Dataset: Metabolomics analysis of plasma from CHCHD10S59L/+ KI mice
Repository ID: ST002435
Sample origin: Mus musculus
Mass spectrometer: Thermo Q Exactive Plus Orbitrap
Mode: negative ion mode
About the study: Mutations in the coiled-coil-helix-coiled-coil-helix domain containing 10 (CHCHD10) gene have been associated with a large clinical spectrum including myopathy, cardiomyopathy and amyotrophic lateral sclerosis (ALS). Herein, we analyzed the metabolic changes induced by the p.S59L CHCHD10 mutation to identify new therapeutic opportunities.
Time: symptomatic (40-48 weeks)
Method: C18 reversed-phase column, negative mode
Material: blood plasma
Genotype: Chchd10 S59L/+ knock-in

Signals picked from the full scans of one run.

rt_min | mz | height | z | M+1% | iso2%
10.61 | 286.166 | 1.8e5 | - | - | -
10.62 | 146.960 | 5.9e5 | - | - | -
10.62 | 408.221 | 1.9e5 | - | - | -
10.62 | 467.313 | 2.7e5 | - | - | -
10.63 | 134.894 | 6.1e5 | - | - | -
10.63 | 326.234 | 4.0e5 | - | - | -
10.63 | 407.217 | 7.7e5 | - | - | -
10.63 | 208.061 | 3.7e5 | - | - | -
10.63 | 164.071 | 2.6e5 | - | - | -
10.63 | 388.235 | 2.3e5 | - | - | -
10.63 | 475.205 | 1.9e5 | - | - | -
10.63 | 164.926 | 5.2e5 | - | - | -
10.63 | 111.019 | 2.2e5 | - | - | -
10.63 | 166.924 | 2.0e5 | - | - | -
10.64 | 299.150 | 4.7e5 | 1 | 16 | -
10.64 | 213.113 | 5.7e5 | - | - | -
10.64 | 199.133 | 2.9e5 | - | - | -
10.64 | 313.166 | 1.9e5 | - | - | -
10.65 | 268.117 | 2.5e5 | - | - | -
10.65 | 118.926 | 3.7e5 | - | - | -
10.65 | 146.938 | 3.5e5 | - | - | -
10.65 | 385.271 | 2.1e5 | - | - | -
10.66 | 254.140 | 2.2e5 | - | - | -
10.67 | 341.245 | 1.2e6 | 1 | 18 | -
10.67 | 153.018 | 2.5e5 | - | - | -
10.67 | 259.155 | 2.5e5 | - | - | -
10.67 | 537.221 | 2.2e5 | - | - | -
10.67 | 342.229 | 1.9e5 | - | - | -
10.67 | 377.120 | 1.8e5 | 1 | 26 | -
10.68 | 309.133 | 7.6e5 | 1 | 13 | -
10.68 | 346.235 | 2.2e5 | - | - | -
10.69 | 538.351 | 4.6e5 | 1 | 30 | -
10.70 | 213.982 | 3.6e5 | - | - | -
10.70 | 235.074 | 1.9e5 | - | - | -
10.71 | 372.240 | 9.9e5 | - | - | -
10.71 | 211.058 | 5.7e5 | - | - | -
10.71 | 225.074 | 5.0e5 | - | - | -
10.71 | 113.096 | 1.8e5 | - | - | -
10.71 | 375.259 | 5.6e5 | 1 | 18 | -
10.72 | 241.145 | 6.5e5 | 1 | 15 | -
10.72 | 118.926 | 2.9e5 | - | - | -
10.72 | 144.074 | 2.1e5 | - | - | -
10.72 | 280.967 | 2.1e5 | - | - | -
10.72 | 305.062 | 2.0e5 | - | - | -
10.72 | 373.243 | 2.3e5 | - | - | -
10.72 | 241.106 | 3.9e5 | 1 | 14 | -
10.72 | 448.948 | 2.7e5 | - | - | -
10.74 | 207.102 | 1.7e5 | - | - | -
10.75 | 253.145 | 4.5e5 | 1 | 20 | -
10.75 | 285.171 | 3.0e5 | 1 | 17 | -
10.75 | 209.118 | 1.9e5 | - | - | -
10.75 | 367.213 | 3.3e5 | 1 | 24 | -
10.75 | 305.137 | 2.9e5 | - | - | -
10.76 | 337.037 | 2.8e5 | - | - | -
10.76 | 253.085 | 1.8e5 | - | - | -
10.76 | 197.118 | 8.4e5 | 1 | 14 | -
10.76 | 393.229 | 2.5e5 | 1 | 29 | -
10.76 | 308.223 | 2.3e5 | - | - | -
10.76 | 453.248 | 1.9e5 | 1 | 41 | -
10.76 | 326.234 | 3.9e5 | 1 | 18 | -
10.76 | 441.074 | 3.2e5 | - | - | -
10.76 | 475.230 | 2.4e5 | 1 | 20 | -
10.76 | 295.070 | 2.0e5 | - | - | -
10.77 | 310.203 | 1.0e6 | 1 | 23 | -
10.77 | 373.086 | 8.6e5 | 1 | 18 | -
10.77 | 367.069 | 5.0e5 | 1 | 20 | -
10.77 | 271.156 | 4.2e5 | 1 | 22 | -
10.77 | 306.102 | 3.5e5 | - | - | -
10.77 | 435.057 | 2.6e5 | - | - | -
10.77 | 299.082 | 7.6e5 | - | - | -
10.77 | 217.133 | 2.9e5 | 1 | 19 | -
10.77 | 528.366 | 2.3e5 | - | - | -
10.78 | 301.156 | 2.0e5 | - | - | -
10.79 | 311.177 | 5.2e5 | 1 | 23 | -
10.79 | 333.136 | 3.3e5 | - | - | -
10.80 | 221.082 | 3.5e5 | - | - | -
10.80 | 245.140 | 2.4e5 | - | - | -
10.81 | 323.040 | 3.3e5 | - | - | -
10.81 | 457.202 | 2.5e5 | - | - | -
10.82 | 287.150 | 6.9e5 | 1 | 19 | -
10.82 | 403.282 | 3.6e5 | 1 | 25 | -
10.82 | 353.245 | 2.1e5 | 1 | 27 | -
10.82 | 256.939 | 2.1e5 | - | - | -
10.82 | 309.133 | 1.9e5 | - | - | -
10.84 | 389.032 | 6.9e5 | - | - | -
10.84 | 256.192 | 5.7e5 | - | - | -
10.84 | 313.166 | 4.7e5 | 1 | 20 | -
10.84 | 188.951 | 4.2e5 | - | - | -
10.84 | 214.087 | 4.0e5 | 1 | 14 | -
10.84 | 377.071 | 5.1e5 | - | - | -
10.84 | 190.948 | 2.9e5 | - | - | -
10.85 | 417.214 | 2.8e5 | - | - | -
10.85 | 361.203 | 2.6e5 | - | - | -
10.86 | 145.050 | 5.4e5 | - | - | -
10.86 | 494.217 | 1.8e5 | - | - | -
10.86 | 285.182 | 5.3e5 | 1 | 16 | 17
10.86 | 118.926 | 3.4e5 | - | - | -
10.86 | 522.355 | 2.8e5 | 1 | 33 | -
10.87 | 267.122 | 2.8e5 | - | - | -
10.88 | 180.102 | 5.2e5 | 1 | 11 | -
10.89 | 146.960 | 5.5e5 | - | - | -
10.89 | 259.155 | 2.2e5 | - | - | -
10.90 | 121.064 | 7.1e5 | - | - | -
10.90 | 117.918 | 7.2e5 | - | - | -
10.90 | 114.933 | 6.8e5 | - | - | -
10.90 | 395.256 | 2.4e5 | - | - | -
10.90 | 303.182 | 2.0e5 | - | - | -
10.90 | 267.144 | 2.0e5 | - | - | -
10.91 | 449.277 | 1.9e5 | - | - | -
10.91 | 201.149 | 7.6e5 | 1 | 14 | -
10.91 | 255.124 | 4.9e5 | 1 | 14 | -
10.91 | 193.087 | 4.8e5 | - | - | -
10.91 | 317.099 | 2.1e5 | - | - | -
10.92 | 249.111 | 7.0e5 | - | - | -
10.92 | 183.138 | 4.1e5 | 1 | 11 | -
10.92 | 373.227 | 2.4e5 | - | - | -
10.92 | 215.010 | 1.8e5 | - | - | -
10.92 | 470.204 | 1.8e5 | - | - | -
10.92 | 539.280 | 5.6e5 | - | - | -
10.93 | 540.366 | 8.5e5 | 1 | 31 | 10
10.93 | 359.151 | 2.1e5 | 1 | 30 | -
10.93 | 337.250 | 2.0e5 | - | - | -
10.93 | 469.202 | 5.6e5 | - | - | -
10.93 | 379.110 | 5.1e5 | - | - | -
10.93 | 79.956 | 3.6e5 | - | - | -
10.93 | 243.124 | 2.5e5 | - | - | -
10.94 | 100.932 | 2.9e5 | - | - | -
10.94 | 373.093 | 1.9e5 | - | - | -
10.94 | 498.356 | 4.7e5 | - | - | -
10.94 | 243.135 | 4.6e5 | - | - | -
10.94 | 319.153 | 4.1e5 | 1 | 20 | -
10.94 | 333.105 | 3.1e5 | - | - | -
10.94 | 540.284 | 2.0e5 | - | - | -
10.95 | 109.985 | 9.8e5 | - | - | -
10.95 | 213.113 | 6.3e5 | 1 | 13 | -
10.95 | 343.061 | 4.8e5 | - | - | -
10.95 | 467.147 | 4.2e5 | - | - | -
10.95 | 626.312 | 4.1e5 | 1 | 49 | -
10.95 | 440.122 | 4.0e5 | - | - | -
10.95 | 118.926 | 3.3e5 | - | - | -
10.95 | 225.150 | 3.0e5 | - | - | -
10.95 | 195.102 | 2.1e5 | - | - | -
10.95 | 447.098 | 2.1e5 | - | - | -
10.95 | 264.158 | 8.7e5 | 1 | 14 | -
10.95 | 342.102 | 6.7e5 | - | - | -
10.95 | 372.135 | 6.4e5 | 1 | 18 | -
10.95 | 300.135 | 5.6e5 | - | - | -
10.95 | 228.160 | 5.4e5 | 1 | 16 | -
10.95 | 241.108 | 5.3e5 | 1 | 13 | -
10.95 | 696.391 | 4.7e5 | 1 | 43 | -
10.95 | 507.342 | 3.9e5 | 1 | 49 | -
10.95 | 177.091 | 3.8e5 | - | - | -
10.95 | 508.110 | 2.7e5 | - | - | -
10.95 | 371.105 | 2.4e5 | - | - | -
10.95 | 509.260 | 2.4e5 | - | - | -
10.95 | 302.132 | 1.8e5 | - | - | -
10.95 | 446.139 | 6.3e5 | 1 | 22 | -
10.95 | 204.021 | 4.8e5 | - | - | -
10.95 | 326.129 | 3.2e5 | - | - | -
10.95 | 508.301 | 2.3e5 | - | - | -
10.96 | 466.189 | 5.4e5 | 1 | 32 | -
10.96 | 534.176 | 2.6e5 | - | - | -
10.96 | 514.127 | 2.4e5 | - | - | -
10.96 | 332.146 | 1.8e5 | - | - | -
10.96 | 349.003 | 5.2e5 | - | - | -
10.96 | 301.166 | 5.1e5 | - | - | -
10.96 | 226.145 | 2.5e5 | - | - | -
10.96 | 278.153 | 2.2e5 | - | - | -
10.97 | 202.022 | 5.6e5 | - | - | -
10.97 | 271.006 | 2.4e5 | - | - | -
10.97 | 229.017 | 2.1e5 | - | - | -
10.97 | 654.381 | 1.7e5 | - | - | -
10.97 | 287.150 | 1.1e6 | 1 | 13 | -
10.97 | 330.981 | 6.2e5 | - | - | -
10.97 | 266.152 | 5.1e5 | - | - | -
10.97 | 710.407 | 2.7e5 | - | - | -
10.98 | 336.998 | 1.0e6 | - | - | -
10.98 | 369.229 | 1.0e6 | 1 | 23 | -
10.98 | 404.986 | 5.1e5 | 1 | 13 | -
10.98 | 425.035 | 5.0e5 | - | - | -
10.98 | 79.956 | 4.4e5 | - | - | -
10.98 | 309.133 | 2.6e5 | - | - | -
10.98 | 340.941 | 2.0e5 | - | - | -
10.98 | 441.298 | 2.0e5 | - | - | -
10.98 | 145.050 | 6.1e5 | - | - | -
10.98 | 398.969 | 4.0e5 | - | - | -
10.98 | 352.213 | 2.0e5 | - | - | -
10.99 | 270.014 | 4.6e5 | - | - | -
10.99 | 472.973 | 2.4e5 | - | - | -
10.99 | 466.956 | 2.0e5 | - | - | -
10.99 | 280.062 | 2.0e5 | - | - | -
11.00 | 201.097 | 1.8e5 | - | - | -
11.00 | 250.076 | 2.2e5 | - | - | -
11.00 | 212.137 | 1.8e5 | - | - | -
11.01 | 102.956 | 1.2e6 | - | - | -
11.01 | 343.995 | 1.1e6 | - | - | -
11.01 | 104.953 | 4.4e5 | - | - | -
11.01 | 92.927 | 3.4e5 | - | - | -
11.01 | 258.982 | 3.1e5 | - | - | -
11.01 | 225.061 | 1.8e5 | - | - | -
